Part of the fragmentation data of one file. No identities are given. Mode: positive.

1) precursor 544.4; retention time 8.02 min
426.8	67
428.6	138
483.2	174
484.1	67
485.3	999
486.4	254
487.1	28
499.2	59
502.1	29
516.3	61
525.2	352
526.2	347
527.2	248
528.3	71
535.8	29

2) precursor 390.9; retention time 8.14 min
216.9	78
254.8	112
264.8	524
272.9	35
274.0	73
274.8	205
292.3	716
322.7	157
330.9	110
332.0	129
332.8	287
348.4	32
362.3	189
372.2	999
373.2	348

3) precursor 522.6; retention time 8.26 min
184.0	181
393.2	48
406.8	281
461.2	269
464.8	249
494.3	212
503.4	308
504.3	999
505.3	697
506.2	133

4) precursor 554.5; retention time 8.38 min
434.8	101
436.7	674
438.6	829
465.1	152
486.7	457
494.5	154
495.3	477
495.9	240
496.6	647
507.3	881
509.3	101
510.4	193
511.2	163
512.3	148
526.3	159
535.3	746
536.3	848
537.3	999
538.3	220
544.4	110
545.0	110
545.8	199

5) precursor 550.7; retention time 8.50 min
184.0	79
298.3	999
299.3	28
363.1	23
419.3	24
434.7	37
461.1	34
463.4	22
488.2	123
489.2	38
492.7	41
504.2	63
506.3	61
507.2	35
531.3	91
532.3	151
533.3	135
534.2	45

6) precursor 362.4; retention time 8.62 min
244.7	196
246.8	40
250.0	41
269.3	112
302.8	367
304.8	999
343.2	153
344.2	190
357.3	255

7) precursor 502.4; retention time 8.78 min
386.8	370
441.3	334
443.3	47
444.7	303
459.3	269
460.1	47
474.3	51
475.2	112
483.4	627
484.2	999
485.2	575

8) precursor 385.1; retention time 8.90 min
258.7	41
287.1	623
326.0	81
326.8	322
328.0	36
355.8	33
366.1	999
367.1	750

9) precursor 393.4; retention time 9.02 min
216.9	250
219.0	434
236.0	555
250.1	808
251.1	127
256.8	349
262.1	544
263.1	142
264.1	404
264.9	249
266.7	669
274.8	125
276.1	206
277.0	345
281.1	156
324.8	502
333.0	147
334.9	327
347.1	116
374.2	999
375.2	570
376.2	251

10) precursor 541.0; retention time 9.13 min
422.7	192
423.9	153
424.7	571
452.3	85
479.2	746
480.8	338
482.3	999
483.0	76
497.2	141
512.4	72
522.3	515
523.3	679
524.3	234
531.4	37

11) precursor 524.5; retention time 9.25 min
167.9	51
184.0	102
270.3	75
271.3	65
298.3	86
299.3	126
407.8	54
408.7	102
435.2	104
463.2	999
464.3	89
465.3	66
466.3	60
478.3	106
479.3	52
481.2	182
494.3	223
495.0	76
505.3	287
506.3	196
507.3	78
515.4	107

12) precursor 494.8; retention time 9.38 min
184.0	204
256.9	66
258.7	150
260.9	175
270.3	392
374.7	126
376.7	585
378.8	488
393.2	82
407.2	145
426.7	87
435.1	116
436.4	338
437.3	999
439.1	678
448.4	74
451.2	330
458.0	91
458.7	98
475.4	160
476.3	892
477.3	247

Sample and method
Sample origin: Homo sapiens, Escherichia coli
Instrument: LTQ FT
Run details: time: 24 hours; treatment: E. coli co-culture; material: A549 epithelial cells; method: nanoDESI scan range 120-600 m/z
Data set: A549 Epithelial cell Bacteria Interaction NanoDESI-MS/MS
